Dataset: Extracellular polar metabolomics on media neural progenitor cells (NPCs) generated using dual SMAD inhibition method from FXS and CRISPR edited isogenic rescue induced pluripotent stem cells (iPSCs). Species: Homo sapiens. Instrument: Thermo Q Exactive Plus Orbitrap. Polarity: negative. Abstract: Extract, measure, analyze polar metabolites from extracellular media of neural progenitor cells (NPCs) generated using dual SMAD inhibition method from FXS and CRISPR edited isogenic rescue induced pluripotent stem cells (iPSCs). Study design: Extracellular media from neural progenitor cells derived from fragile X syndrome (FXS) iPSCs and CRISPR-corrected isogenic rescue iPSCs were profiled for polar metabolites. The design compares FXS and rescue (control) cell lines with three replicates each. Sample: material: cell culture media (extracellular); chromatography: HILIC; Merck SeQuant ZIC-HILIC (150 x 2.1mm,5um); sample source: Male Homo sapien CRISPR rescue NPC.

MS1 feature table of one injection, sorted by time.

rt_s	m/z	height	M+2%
304	147.030	2.8e5	-
304	160.061	2.7e5	-
304	174.066	2.7e5	-
304	119.060	2.7e5	-
304	164.082	2.4e5	-
304	203.093	2.3e5	-
304	156.056	2.3e5	-
304	191.057	2.3e5	-
304	191.093	2.2e5	-
304	169.051	2.0e5	-
304	204.088	2.0e5	-
304	115.014	1.9e5	-
304	113.034	1.9e5	-
304	176.082	1.8e5	-
304	151.061	1.8e5	-
304	97.003	1.8e5	-
304	176.046	1.8e5	-
304	177.041	1.7e5	-
304	98.035	1.7e5	-
304	199.073	1.7e5	-
304	100.998	1.6e5	-
304	140.045	1.6e5	-
304	94.040	1.6e5	-
304	137.046	1.5e5	-
304	218.068	1.4e5	-
304	126.019	1.4e5	-
304	172.051	1.3e5	-
304	189.041	1.3e5	-
304	137.071	1.2e5	-
304	123.030	1.2e5	-
304	219.088	1.2e5	-
304	215.093	1.2e5	-
304	178.072	1.2e5	-
304	154.061	1.2e5	-
304	187.073	1.2e5	-
304	94.991	1.1e5	-
304	206.068	1.1e5	-
304	95.060	1.1e5	-
304	115.029	1.0e5	-
304	96.044	9.7e4	-
304	254.105	9.1e4	-
304	126.027	8.8e4	-
304	190.061	8.7e4	-
304	149.071	7.5e4	-
304	188.082	7.5e4	-
304	215.057	7.4e4	-
304	192.077	7.0e4	-
304	322.092	6.9e4	-
304	214.109	6.7e4	-
304	485.134	6.6e4	-
304	252.089	6.2e4	-
304	225.077	5.6e4	-
304	233.104	5.5e4	-
304	312.899	7.2e4	-
304	226.092	5.6e4	-
306	292.892	6.4e5	-
306	94.003	3.9e5	-
306	155.946	3.5e5	-
306	135.066	2.8e5	-
306	165.077	2.5e5	-
306	156.943	2.4e5	-
306	194.939	2.0e5	-
306	229.084	2.0e5	-
306	203.057	1.7e5	-
306	158.958	1.6e5	-
306	217.073	1.5e5	-
306	172.070	1.3e5	-
306	213.078	1.3e5	-
306	141.029	1.2e5	-
306	105.018	1.2e5	-
306	165.041	1.2e5	-
306	150.041	1.2e5	-
306	197.083	1.0e5	-
306	215.068	1.0e5	-
306	187.098	9.9e4	-
306	259.095	9.7e4	-
306	268.095	9.4e4	-
306	172.097	8.6e4	-
306	311.902	8.6e4	-
306	154.086	8.5e4	-
306	280.096	8.2e4	-
306	165.066	8.1e4	-
306	199.081	8.0e4	-
306	244.120	7.9e4	-
306	217.084	7.8e4	-
306	153.066	7.6e4	-
306	348.953	7.3e4	-
306	265.121	6.2e4	-
306	366.053	6.0e4	-
306	366.963	5.8e4	-
306	229.092	5.5e4	-
307	233.924	2.6e5	-
307	286.912	1.9e5	-
307	210.931	1.9e5	-
307	293.891	1.3e5	-
307	411.090	7.4e4	-
307	258.921	6.5e4	-
307	310.902	4.4e5	-
307	336.899	8.1e4	-
307	287.990	7.5e4	-
308	112.984	5.7e5	-
308	288.909	9.4e4	-
308	136.990	7.2e4	-
310	270.976	6.5e5	-
310	186.045	5.2e5	-
310	288.986	4.0e5	-
310	269.979	1.8e5	-
310	234.921	1.8e5	-
310	370.869	1.5e5	-
310	192.997	1.4e5	-
310	294.888	1.3e5	-
310	174.961	1.3e5	-
310	253.032	1.3e5	-
310	134.972	1.0e5	-
310	271.975	8.9e4	-
310	117.045	8.0e4	-
310	425.036	7.1e4	-
310	236.105	6.5e4	-
310	298.990	5.8e4	-
311	221.012	3.9e5	-
311	139.003	8.7e4	-
311	162.022	8.2e4	-
311	139.974	6.7e4	-
311	407.902	5.8e4	-
313	304.053	4.4e5	8
313	89.029	1.5e5	-
313	130.079	9.9e4	-
313	283.164	2.1e5	-
314	89.026	6.3e5	-
314	406.903	1.8e5	-
314	90.970	1.5e5	-
314	220.101	7.0e4	-
314	131.092	6.7e4	-
314	326.035	5.7e4	-
316	172.051	8.8e4	-
316	170.079	7.8e4	-
316	99.044	7.7e4	-
316	313.931	6.3e5	-
316	315.928	6.5e4	-
317	133.051	6.2e5	-
317	235.953	5.8e5	-
317	120.065	4.0e5	-
317	94.003	3.3e5	-
317	391.909	1.9e5	9
317	314.931	1.1e5	-
317	79.029	1.0e5	-
317	158.081	7.8e4	-
317	178.072	7.6e4	-
317	218.068	7.5e4	-
317	185.154	5.7e4	-
317	390.168	8.2e4	-
317	323.073	6.3e4	-
318	94.982	1.1e5	-
318	100.984	1.0e5	-
318	165.041	7.9e4	-
318	156.066	7.4e4	-
318	153.066	7.0e4	-
319	489.034	5.7e5	16
319	567.012	1.2e5	-
319	299.066	5.7e4	-
320	209.949	5.4e5	-
320	123.901	1.2e5	-
320	154.086	7.8e4	-
320	179.034	6.9e4	-
320	130.099	6.5e4	-
321	322.069	3.9e5	-
321	419.043	9.2e4	-
321	404.105	6.2e4	-
321	157.086	5.9e4	-
322	549.014	8.1e4	-
322	338.043	7.9e4	-
323	89.014	2.9e5	-
323	129.018	1.9e5	-
323	151.061	1.8e5	-
323	110.043	1.4e5	-
323	136.039	1.3e5	-
323	252.100	1.3e5	-
323	269.116	1.1e5	-
323	95.060	1.0e5	-
323	127.039	1.0e5	-
323	103.998	9.9e4	-
323	187.073	9.5e4	-
323	149.071	8.3e4	-
323	280.132	5.9e4	-
324	171.102	9.2e4	-
324	504.188	1.1e5	-
324	548.196	8.3e4	-
324	337.017	7.2e4	-
324	515.144	7.1e4	-
324	491.131	6.3e4	-
326	129.031	1.7e5	-
326	237.134	9.8e4	-
327	96.984	2.2e5	-
327	121.028	2.2e5	-
327	166.050	1.5e5	-
327	579.208	3.4e5	-
328	119.024	4.1e5	-
328	133.059	3.2e5	-
330	237.045	4.0e5	-
331	299.092	3.2e5	-
